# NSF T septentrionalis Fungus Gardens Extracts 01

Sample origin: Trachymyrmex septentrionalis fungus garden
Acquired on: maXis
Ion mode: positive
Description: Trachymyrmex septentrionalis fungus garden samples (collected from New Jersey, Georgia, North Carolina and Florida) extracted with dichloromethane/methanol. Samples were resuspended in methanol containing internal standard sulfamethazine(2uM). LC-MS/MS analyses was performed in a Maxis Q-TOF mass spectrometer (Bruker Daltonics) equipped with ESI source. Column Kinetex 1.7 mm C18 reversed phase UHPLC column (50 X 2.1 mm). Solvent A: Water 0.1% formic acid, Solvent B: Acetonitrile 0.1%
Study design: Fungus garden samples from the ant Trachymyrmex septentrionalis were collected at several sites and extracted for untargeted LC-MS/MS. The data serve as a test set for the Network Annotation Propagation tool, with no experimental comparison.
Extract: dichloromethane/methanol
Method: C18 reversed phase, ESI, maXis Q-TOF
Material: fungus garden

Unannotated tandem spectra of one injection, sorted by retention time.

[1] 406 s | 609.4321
mz 183.1474 | height 9
mz 211.1431 | height 48
mz 296.1972 | height 55
mz 297.2623 | height 9
mz 317.2118 | height 29
mz 324.2311 | height 26
mz 366.7231 | height 9
mz 381.2480 | height 33
mz 450.7610 | height 27
mz 457.2577 | height 13
mz 493.2991 | height 10
mz 598.3580 | height 11
mz 607.3661 | height 100
mz 607.8607 | height 36

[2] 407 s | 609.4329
mz 201.1595 | height 16
mz 211.1436 | height 54
mz 296.1978 | height 40
mz 310.2106 | height 35
mz 324.2308 | height 58
mz 365.1308 | height 23
mz 381.2527 | height 20
mz 394.2254 | height 19
mz 444.7495 | height 17
mz 458.2578 | height 16
mz 464.7751 | height 29
mz 509.3084 | height 15
mz 607.3681 | height 100
mz 607.8707 | height 47

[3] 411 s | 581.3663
mz 183.1517 | height 18
mz 186.1265 | height 14
mz 211.1423 | height 34
mz 242.1481 | height 13
mz 254.1398 | height 13
mz 270.1443 | height 100
mz 282.1443 | height 23
mz 296.1914 | height 19
mz 299.1683 | height 18
mz 300.1609 | height 31
mz 381.2508 | height 25
mz 383.2264 | height 18
mz 412.2529 | height 18
mz 497.3015 | height 16

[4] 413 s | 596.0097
mz 197.0941 | height 18
mz 201.1594 | height 24
mz 211.1460 | height 59
mz 254.1470 | height 36
mz 270.1464 | height 71
mz 282.1453 | height 100
mz 283.1451 | height 27
mz 300.1551 | height 27
mz 324.2290 | height 56
mz 369.2153 | height 36
mz 383.2317 | height 50
mz 409.2776 | height 38
mz 413.2345 | height 37
mz 496.3104 | height 33

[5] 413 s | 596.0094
mz 183.1464 | height 15
mz 197.0886 | height 23
mz 211.1442 | height 15
mz 212.1475 | height 17
mz 256.1291 | height 33
mz 282.1410 | height 30
mz 300.1585 | height 39
mz 324.2281 | height 100
mz 369.2124 | height 40
mz 370.2205 | height 19
mz 383.2304 | height 41
mz 399.2278 | height 16
mz 409.2790 | height 63
mz 482.2940 | height 29

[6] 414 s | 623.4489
mz 183.1505 | height 14
mz 211.1433 | height 53
mz 212.1472 | height 6
mz 215.1759 | height 14
mz 324.2277 | height 100
mz 325.2298 | height 19
mz 326.2334 | height 4
mz 409.2845 | height 29
mz 410.2767 | height 7
mz 421.2823 | height 6
mz 482.3031 | height 4
mz 600.9954 | height 5
mz 613.8580 | height 4
mz 614.3451 | height 5

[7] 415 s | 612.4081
mz 211.1437 | height 56
mz 296.1960 | height 84
mz 331.2021 | height 55
mz 381.2527 | height 86
mz 382.2509 | height 41
mz 450.7610 | height 29
mz 464.2693 | height 72
mz 464.7627 | height 29
mz 493.2897 | height 100
mz 493.8025 | height 59
mz 494.2970 | height 30
mz 605.3726 | height 73
mz 605.8679 | height 65
mz 606.3669 | height 31

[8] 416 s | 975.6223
mz 256.1338 | height 13
mz 312.2286 | height 5
mz 324.2264 | height 13
mz 369.2103 | height 71
mz 370.2182 | height 14
mz 409.2926 | height 10
mz 482.2977 | height 100
mz 483.3006 | height 38
mz 484.2998 | height 15
mz 567.3512 | height 51
mz 568.3504 | height 21
mz 569.3444 | height 6
mz 661.4642 | height 5
mz 913.4894 | height 5

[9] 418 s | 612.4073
mz 211.1428 | height 23
mz 212.1454 | height 11
mz 296.1975 | height 100
mz 297.2000 | height 31
mz 301.1423 | height 12
mz 381.2520 | height 52
mz 382.2490 | height 18
mz 450.7659 | height 21
mz 451.2668 | height 9
mz 493.2869 | height 26
mz 493.7939 | height 11
mz 509.3080 | height 10
mz 605.3695 | height 36
mz 606.3656 | height 9

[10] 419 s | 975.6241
mz 256.1279 | height 23
mz 369.2150 | height 61
mz 370.2160 | height 12
mz 409.2891 | height 11
mz 410.2819 | height 9
mz 482.3007 | height 100
mz 483.3042 | height 11
mz 484.2997 | height 10
mz 567.3452 | height 35
mz 567.3980 | height 9
mz 568.3538 | height 18
mz 569.3593 | height 9
mz 643.2839 | height 7
mz 673.7938 | height 8

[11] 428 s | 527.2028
mz 184.0728 | height 4
mz 304.8531 | height 3
mz 319.0101 | height 3
mz 322.9915 | height 3
mz 336.2155 | height 3
mz 349.0629 | height 4
mz 360.2485 | height 3
mz 382.7341 | height 3
mz 391.1515 | height 6
mz 438.3062 | height 3
mz 503.3386 | height 3
mz 512.3519 | height 3
mz 524.5402 | height 4
mz 527.2015 | height 100

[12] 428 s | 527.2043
mz 184.0731 | height 15
mz 195.1055 | height 5
mz 246.1040 | height 4
mz 249.1043 | height 4
mz 293.0825 | height 5
mz 301.2139 | height 4
mz 344.1456 | height 4
mz 344.9031 | height 5
mz 376.1030 | height 7
mz 389.9125 | height 5
mz 391.1523 | height 4
mz 399.0710 | height 4
mz 423.2769 | height 6
mz 527.2040 | height 100

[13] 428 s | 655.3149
mz 283.1149 | height 23
mz 302.1556 | height 17
mz 333.2856 | height 32
mz 337.0189 | height 16
mz 353.1796 | height 16
mz 369.1830 | height 38
mz 369.3184 | height 24
mz 392.2343 | height 20
mz 487.1221 | height 23
mz 506.5121 | height 18
mz 543.1943 | height 100
mz 599.2474 | height 45
mz 600.2550 | height 39
mz 624.9051 | height 16

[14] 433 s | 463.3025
mz 219.1693 | height 3
mz 233.1080 | height 3
mz 267.1018 | height 6
mz 281.1133 | height 4
mz 282.1197 | height 13
mz 285.1831 | height 3
mz 290.9314 | height 4
mz 321.1526 | height 4
mz 340.1551 | height 3
mz 354.1931 | height 4
mz 389.2631 | height 4
mz 419.2122 | height 3
mz 448.2892 | height 5
mz 463.2996 | height 100

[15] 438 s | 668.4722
mz 333.2899 | height 16
mz 334.2914 | height 15
mz 340.3003 | height 10
mz 351.2900 | height 10
mz 353.2898 | height 15
mz 369.3133 | height 11
mz 388.2304 | height 12
mz 406.2458 | height 54
mz 480.3635 | height 20
mz 489.7381 | height 9
mz 498.3781 | height 53
mz 499.3877 | height 9
mz 650.4475 | height 13
mz 668.4770 | height 100

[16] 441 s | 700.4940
mz 184.0730 | height 6
mz 275.1039 | height 5
mz 277.2168 | height 7
mz 293.2329 | height 5
mz 377.1094 | height 5
mz 462.2716 | height 19
mz 474.3761 | height 20
mz 563.5034 | height 18
mz 603.5361 | height 6
mz 663.4126 | height 6
mz 666.4814 | height 5
mz 682.4813 | height 9
mz 683.4824 | height 11
mz 700.5009 | height 100

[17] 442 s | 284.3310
mz 185.0909 | height 4
mz 196.1446 | height 8
mz 199.1484 | height 9
mz 240.1464 | height 4
mz 240.2263 | height 2
mz 284.3279 | height 100

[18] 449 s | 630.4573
mz 228.1665 | height 15
mz 236.1414 | height 12
mz 374.2188 | height 13
mz 377.1912 | height 14
mz 392.2236 | height 35
mz 392.2758 | height 12
mz 474.3828 | height 67
mz 475.3980 | height 18
mz 501.2627 | height 11
mz 515.3665 | height 12
mz 530.8242 | height 15
mz 574.4203 | height 11
mz 612.4285 | height 17
mz 630.4587 | height 100

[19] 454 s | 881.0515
mz 381.2457 | height 26
mz 397.2436 | height 53
mz 496.3121 | height 100
mz 497.3127 | height 29
mz 498.3010 | height 20
mz 608.3721 | height 18
mz 609.3870 | height 23
mz 612.4092 | height 22
mz 626.4190 | height 44
mz 627.4197 | height 25
mz 723.4366 | height 36
mz 724.4342 | height 31
mz 853.5469 | height 26
mz 854.5461 | height 24

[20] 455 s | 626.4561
mz 211.1425 | height 23
mz 236.1497 | height 23
mz 296.2007 | height 15
mz 303.1554 | height 8
mz 311.1049 | height 6
mz 352.2820 | height 7
mz 354.1217 | height 7
mz 372.2356 | height 9
mz 381.2490 | height 22
mz 390.2534 | height 29
mz 472.3560 | height 37
mz 473.3661 | height 7
mz 571.4308 | height 7
mz 626.4631 | height 100

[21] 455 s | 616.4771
mz 236.1518 | height 23
mz 245.1405 | height 5
mz 347.0485 | height 6
mz 360.2368 | height 18
mz 378.2517 | height 29
mz 379.2512 | height 9
mz 417.2699 | height 6
mz 430.2832 | height 5
mz 456.3680 | height 10
mz 474.3788 | height 56
mz 475.3799 | height 16
mz 476.3826 | height 5
mz 528.3897 | height 10
mz 616.4803 | height 100

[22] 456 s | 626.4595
mz 236.1514 | height 9
mz 244.2169 | height 7
mz 296.1974 | height 27
mz 372.2326 | height 19
mz 373.2340 | height 8
mz 381.2560 | height 8
mz 387.0518 | height 6
mz 390.2501 | height 27
mz 391.2511 | height 8
mz 454.3533 | height 8
mz 459.0840 | height 5
mz 472.3571 | height 34
mz 473.3629 | height 17
mz 626.4622 | height 100

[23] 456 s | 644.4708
mz 235.1376 | height 2
mz 236.1493 | height 5
mz 388.2334 | height 8
mz 389.2393 | height 2
mz 406.2458 | height 18
mz 407.2498 | height 4
mz 408.2477 | height 3
mz 456.3677 | height 4
mz 474.3781 | height 51
mz 475.3766 | height 12
mz 626.4624 | height 8
mz 627.4611 | height 9
mz 628.4629 | height 2
mz 644.4727 | height 100

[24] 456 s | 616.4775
mz 209.1250 | height 4
mz 236.1493 | height 19
mz 237.1469 | height 4
mz 272.9991 | height 6
mz 360.2385 | height 5
mz 361.2498 | height 5
mz 378.2426 | height 21
mz 379.2556 | height 14
mz 474.3784 | height 47
mz 475.3843 | height 17
mz 549.3259 | height 4
mz 570.8563 | height 4
mz 606.6866 | height 4
mz 616.4777 | height 100

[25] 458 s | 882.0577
mz 284.1645 | height 23
mz 381.2451 | height 24
mz 397.2453 | height 24
mz 482.2946 | height 100
mz 496.3049 | height 38
mz 537.3376 | height 26
mz 612.4058 | height 42
mz 709.4238 | height 78
mz 710.4230 | height 40
mz 808.4886 | height 49
mz 853.5546 | height 58
mz 854.5526 | height 27
mz 875.5244 | height 31
mz 876.5342 | height 25

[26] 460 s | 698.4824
mz 184.0694 | height 6
mz 236.1455 | height 9
mz 434.2816 | height 5
mz 442.2413 | height 9
mz 456.3728 | height 11
mz 460.2527 | height 18
mz 474.3775 | height 35
mz 475.3886 | height 14
mz 639.3688 | height 5
mz 652.4926 | height 4
mz 682.4671 | height 5
mz 696.4638 | height 4
mz 696.4919 | height 4
mz 698.4820 | height 100

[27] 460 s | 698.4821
mz 217.1132 | height 3
mz 236.1516 | height 10
mz 295.2835 | height 3
mz 383.3314 | height 3
mz 443.2401 | height 3
mz 456.3653 | height 5
mz 460.2557 | height 14
mz 474.3817 | height 38
mz 475.3784 | height 4
mz 498.3806 | height 3
mz 515.3668 | height 5
mz 577.3737 | height 3
mz 696.4880 | height 6
mz 698.4808 | height 100

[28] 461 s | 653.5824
mz 299.1388 | height 63
mz 317.0980 | height 46
mz 333.2975 | height 37
mz 351.3024 | height 100
mz 352.3080 | height 55
mz 369.3010 | height 56
mz 398.3611 | height 45
mz 456.3671 | height 61
mz 472.3705 | height 42
mz 474.3801 | height 72
mz 492.1772 | height 43
mz 495.2970 | height 37
mz 534.3851 | height 36
mz 638.4723 | height 57

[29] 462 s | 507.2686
mz 206.1147 | height 2
mz 249.1093 | height 13
mz 276.1635 | height 4
mz 293.1925 | height 2
mz 294.1703 | height 5
mz 336.1637 | height 2
mz 368.2478 | height 4
mz 380.2572 | height 3
mz 383.2336 | height 5
mz 392.2106 | height 3
mz 393.9709 | height 3
mz 413.2688 | height 5
mz 454.3894 | height 3
mz 507.2705 | height 100

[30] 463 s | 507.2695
mz 189.1278 | height 2
mz 191.0739 | height 3
mz 237.1385 | height 3
mz 249.1116 | height 11
mz 250.1131 | height 8
mz 276.1561 | height 3
mz 335.1992 | height 3
mz 343.1785 | height 4
mz 350.2092 | height 3
mz 359.1778 | height 3
mz 414.2044 | height 4
mz 445.0199 | height 4
mz 505.3479 | height 5
mz 507.2720 | height 100

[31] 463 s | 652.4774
mz 184.0749 | height 3
mz 236.1490 | height 17
mz 351.3008 | height 7
mz 352.2961 | height 5
mz 369.3090 | height 6
mz 372.2382 | height 7
mz 390.2480 | height 34
mz 391.2516 | height 11
mz 392.2512 | height 3
mz 418.2522 | height 3
mz 480.3690 | height 7
mz 498.3741 | height 12
mz 499.3857 | height 8
mz 652.4791 | height 100

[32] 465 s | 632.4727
mz 218.1385 | height 13
mz 235.1097 | height 12
mz 236.1524 | height 19
mz 274.1620 | height 16
mz 388.6823 | height 14
mz 456.3690 | height 23
mz 501.3611 | height 13
mz 514.3113 | height 15
mz 528.3879 | height 100
mz 529.4062 | height 32
mz 542.4063 | height 24
mz 570.4330 | height 17
mz 614.4588 | height 15
mz 632.4702 | height 52

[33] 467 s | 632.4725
mz 183.0663 | height 19
mz 218.1389 | height 43
mz 389.2450 | height 20
mz 430.2826 | height 20
mz 456.3633 | height 49
mz 474.3816 | height 39
mz 528.3876 | height 100
mz 529.3902 | height 39
mz 542.4035 | height 37
mz 543.4029 | height 22
mz 549.3821 | height 25
mz 573.3561 | height 20
mz 614.4648 | height 31
mz 632.4688 | height 84

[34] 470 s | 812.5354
mz 184.0751 | height 100
mz 185.0790 | height 17
mz 233.0804 | height 13
mz 369.2384 | height 14
mz 552.4916 | height 22
mz 552.5275 | height 17
mz 628.4803 | height 14
mz 746.5515 | height 16
mz 751.3864 | height 25
mz 765.5607 | height 14
mz 774.5845 | height 17
mz 781.5756 | height 13
mz 794.5375 | height 22
mz 796.6019 | height 14

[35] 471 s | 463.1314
mz 177.0901 | height 18
mz 201.0390 | height 20
mz 223.0627 | height 34
mz 224.0803 | height 16
mz 225.0412 | height 100
mz 227.0122 | height 17
mz 227.0368 | height 15
mz 232.9990 | height 16
mz 281.0498 | height 32
mz 283.0284 | height 16
mz 283.0617 | height 18
mz 295.1945 | height 16
mz 299.0638 | height 68
mz 442.2903 | height 19

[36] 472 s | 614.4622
mz 227.1025 | height 3
mz 236.1543 | height 5
mz 308.9446 | height 4
mz 317.2067 | height 4
mz 355.0623 | height 4
mz 360.2232 | height 4
mz 376.2316 | height 26
mz 390.2173 | height 3
mz 456.3807 | height 8
mz 474.3765 | height 44
mz 475.3837 | height 12
mz 595.5396 | height 4
mz 605.0190 | height 3
mz 614.4641 | height 100

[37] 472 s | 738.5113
mz 395.1973 | height 17
mz 507.2659 | height 17
mz 549.4816 | height 29
mz 551.5109 | height 22
mz 565.5260 | height 23
mz 577.5161 | height 27
mz 599.4977 | height 64
mz 600.5051 | height 21
mz 603.4240 | height 18
mz 651.4404 | height 100
mz 652.4478 | height 35
mz 653.4353 | height 18
mz 736.4986 | height 42
mz 738.5147 | height 52

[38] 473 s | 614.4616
mz 200.1449 | height 2
mz 236.1492 | height 13
mz 237.1593 | height 3
mz 358.2236 | height 5
mz 376.2329 | height 41
mz 377.2338 | height 8
mz 417.0012 | height 2
mz 456.3710 | height 10
mz 457.3728 | height 5
mz 474.3782 | height 51
mz 475.3799 | height 11
mz 476.3795 | height 4
mz 522.2513 | height 2
mz 614.4606 | height 100

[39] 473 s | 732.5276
mz 219.1431 | height 9
mz 236.1487 | height 10
mz 252.0790 | height 9
mz 390.9392 | height 9
mz 456.3635 | height 10
mz 474.3846 | height 21
mz 589.5152 | height 20
mz 590.5189 | height 13
mz 591.5269 | height 10
mz 628.4746 | height 100
mz 629.4818 | height 38
mz 630.4847 | height 9
mz 729.5250 | height 8
mz 732.5323 | height 11

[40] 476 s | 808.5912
mz 184.0746 | height 42
mz 481.3742 | height 18
mz 546.3652 | height 26
mz 746.3951 | height 19
mz 772.5597 | height 35
mz 788.5695 | height 28
mz 789.6013 | height 23
mz 789.9722 | height 19
mz 792.5923 | height 18
mz 804.5557 | height 17
mz 805.5512 | height 23
mz 806.4392 | height 26
mz 806.5804 | height 39
mz 808.5898 | height 100

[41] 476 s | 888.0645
mz 313.2703 | height 22
mz 381.2438 | height 24
mz 397.2471 | height 61
mz 496.3096 | height 100
mz 497.3064 | height 29
mz 498.3190 | height 36
mz 512.3271 | height 24
mz 563.5065 | height 43
mz 622.3866 | height 40
mz 626.4276 | height 68
mz 723.4457 | height 68
mz 724.4454 | height 45
mz 750.4595 | height 34
mz 867.5695 | height 32

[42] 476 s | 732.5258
mz 184.0744 | height 10
mz 265.2534 | height 12
mz 366.1917 | height 13
mz 456.3644 | height 10
mz 474.4136 | height 9
mz 563.5005 | height 14
mz 589.5159 | height 27
mz 590.5371 | height 11
mz 591.5481 | height 13
mz 628.4762 | height 100
mz 629.4815 | height 36
mz 630.4824 | height 15
mz 673.2657 | height 9
mz 732.5269 | height 9

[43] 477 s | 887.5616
mz 284.1635 | height 33
mz 381.2499 | height 29
mz 398.2416 | height 20
mz 496.3102 | height 100
mz 563.5045 | height 36
mz 564.5034 | height 25
mz 612.4110 | height 27
mz 622.3896 | height 31
mz 623.3907 | height 31
mz 626.4240 | height 33
mz 723.4318 | height 39
mz 724.4422 | height 34
mz 822.5215 | height 20
mz 853.5445 | height 32

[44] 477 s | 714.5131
mz 237.1533 | height 9
mz 253.2525 | height 6
mz 294.2805 | height 7
mz 325.2666 | height 5
mz 339.2840 | height 6
mz 474.3786 | height 10
mz 475.3743 | height 8
mz 575.5030 | height 7
mz 576.5005 | height 5
mz 577.5148 | height 100
mz 578.5106 | height 9
mz 629.3478 | height 5
mz 668.4882 | height 5
mz 714.5162 | height 53

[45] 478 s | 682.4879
mz 288.1533 | height 11
mz 365.3305 | height 12
mz 379.3333 | height 11
mz 385.3029 | height 10
mz 420.2621 | height 16
mz 421.2573 | height 12
mz 431.1812 | height 11
mz 444.2620 | height 30
mz 474.3803 | height 37
mz 475.3780 | height 19
mz 652.4980 | height 10
mz 679.4911 | height 13
mz 679.5935 | height 12
mz 682.4871 | height 100

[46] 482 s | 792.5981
mz 465.2941 | height 12
mz 475.3702 | height 15
mz 496.3627 | height 12
mz 630.4844 | height 19
mz 670.5280 | height 15
mz 671.5153 | height 12
mz 734.5917 | height 12
mz 752.5864 | height 27
mz 756.4948 | height 11
mz 756.5809 | height 100
mz 757.5837 | height 37
mz 758.5964 | height 11
mz 772.6113 | height 12
mz 774.5845 | height 27

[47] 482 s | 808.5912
mz 184.0712 | height 31
mz 236.1464 | height 12
mz 496.3625 | height 26
mz 512.3579 | height 19
mz 705.5180 | height 13
mz 721.5226 | height 100
mz 722.5235 | height 49
mz 749.5134 | height 20
mz 754.5728 | height 14
mz 756.5727 | height 41
mz 772.5789 | height 56
mz 773.5581 | height 19
mz 806.6063 | height 13
mz 808.5907 | height 74

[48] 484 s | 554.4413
mz 227.0256 | height 3
mz 275.2020 | height 3
mz 277.2562 | height 3
mz 283.2613 | height 33
mz 284.2678 | height 9
mz 293.1342 | height 3
mz 340.3205 | height 100
mz 341.3271 | height 18
mz 356.7518 | height 3
mz 408.3008 | height 3
mz 442.2637 | height 4
mz 495.2508 | height 3
mz 551.6096 | height 3
mz 554.4468 | height 7

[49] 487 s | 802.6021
mz 184.0710 | height 61
mz 474.3744 | height 35
mz 475.3835 | height 34
mz 494.2934 | height 22
mz 512.3555 | height 63
mz 626.4560 | height 25
mz 628.4759 | height 100
mz 659.4819 | height 25
mz 666.4962 | height 23
mz 685.5314 | height 25
mz 731.5600 | height 23
mz 748.5859 | height 40
mz 788.5765 | height 31
mz 799.6090 | height 26

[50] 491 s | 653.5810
mz 184.0727 | height 35
mz 333.2928 | height 48
mz 351.3023 | height 91
mz 369.3149 | height 64
mz 370.3185 | height 64
mz 379.3259 | height 35
mz 380.3178 | height 37
mz 390.2440 | height 85
mz 399.3499 | height 37
mz 474.3747 | height 100
mz 563.3812 | height 57
mz 564.3979 | height 60
mz 565.4113 | height 38
mz 597.2390 | height 42

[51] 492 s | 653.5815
mz 267.1219 | height 96
mz 323.1770 | height 68
mz 351.3034 | height 100
mz 352.2891 | height 42
mz 369.3170 | height 59
mz 370.3069 | height 38
mz 390.2467 | height 37
mz 474.3701 | height 59
mz 527.3047 | height 68
mz 563.3835 | height 86
mz 597.2361 | height 59
mz 597.3276 | height 41
mz 598.2290 | height 47
mz 651.4692 | height 42

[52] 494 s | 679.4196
mz 184.0700 | height 6
mz 187.0855 | height 3
mz 263.2339 | height 4
mz 337.2741 | height 3
mz 349.2888 | height 4
mz 365.3099 | height 12
mz 379.3279 | height 7
mz 383.3289 | height 4
mz 385.3077 | height 7
mz 535.4700 | height 3
mz 563.4855 | height 4
mz 591.4141 | height 3
mz 658.5739 | height 3
mz 679.4158 | height 100

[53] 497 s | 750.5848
mz 184.0670 | height 6
mz 474.3729 | height 19
mz 494.3664 | height 4
mz 512.3514 | height 5
mz 563.5068 | height 5
mz 575.5001 | height 8
mz 577.5169 | height 5
mz 606.5629 | height 6
mz 691.3160 | height 21
mz 692.3041 | height 5
mz 734.5828 | height 7
mz 742.5070 | height 4
mz 748.4759 | height 6
mz 750.5806 | height 100

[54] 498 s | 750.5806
mz 377.2499 | height 4
mz 456.3661 | height 4
mz 474.3779 | height 13
mz 475.3876 | height 5
mz 563.4971 | height 12
mz 575.5174 | height 6
mz 605.5331 | height 4
mz 611.4888 | height 5
mz 691.3077 | height 5
mz 692.3075 | height 5
mz 734.5877 | height 9
mz 735.6255 | height 5
mz 748.4883 | height 6
mz 750.5804 | height 100

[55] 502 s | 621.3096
mz 185.1396 | height 1
mz 199.1483 | height 1
mz 242.0677 | height 1
mz 283.1131 | height 1
mz 353.1854 | height 1
mz 433.1530 | height 16
mz 434.1599 | height 3
mz 435.1674 | height 1
mz 510.1814 | height 1
mz 565.2441 | height 16
mz 566.2532 | height 3
mz 567.2620 | height 1
mz 619.3721 | height 1
mz 621.3101 | height 100

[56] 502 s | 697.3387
mz 295.1078 | height 3
mz 337.0218 | height 5
mz 393.0909 | height 6
mz 394.0950 | height 2
mz 525.1791 | height 20
mz 526.1786 | height 7
mz 581.2407 | height 100
mz 582.2467 | height 35
mz 583.2520 | height 9
mz 637.3014 | height 49
mz 638.3088 | height 17
mz 639.3135 | height 4
mz 659.2874 | height 40
mz 660.2859 | height 13

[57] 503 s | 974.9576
mz 335.2502 | height 3
mz 337.1037 | height 14
mz 338.1064 | height 2
mz 581.2373 | height 4
mz 582.2360 | height 3
mz 637.3043 | height 75
mz 638.3094 | height 23
mz 639.3118 | height 10
mz 659.2864 | height 100
mz 660.2880 | height 33
mz 661.2875 | height 10
mz 662.3023 | height 4
mz 677.2910 | height 3
mz 678.3311 | height 2

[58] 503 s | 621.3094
mz 338.0238 | height 1
mz 345.1117 | height 1
mz 417.2889 | height 1
mz 433.1513 | height 11
mz 434.1558 | height 1
mz 436.1462 | height 1
mz 436.2952 | height 1
mz 439.1690 | height 1
mz 562.2506 | height 2
mz 565.2421 | height 13
mz 566.2446 | height 3
mz 567.2783 | height 1
mz 619.3884 | height 2
mz 621.3097 | height 100

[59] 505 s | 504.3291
mz 208.1315 | height 17
mz 209.1120 | height 7
mz 210.1359 | height 6
mz 236.1422 | height 7
mz 252.1236 | height 10
mz 253.1209 | height 7
mz 254.1355 | height 16
mz 265.2469 | height 8
mz 305.1610 | height 7
mz 388.2414 | height 14
mz 437.2442 | height 7
mz 444.3070 | height 41
mz 445.3027 | height 15
mz 504.3337 | height 100

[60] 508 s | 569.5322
mz 233.1565 | height 4
mz 277.2126 | height 3
mz 295.1940 | height 6
mz 312.3069 | height 3
mz 313.2738 | height 4
mz 315.3109 | height 4
mz 317.2510 | height 9
mz 331.2122 | height 14
mz 332.2216 | height 5
mz 349.2360 | height 5
mz 368.3565 | height 7
mz 380.3559 | height 4
mz 435.1684 | height 3
mz 569.5300 | height 100
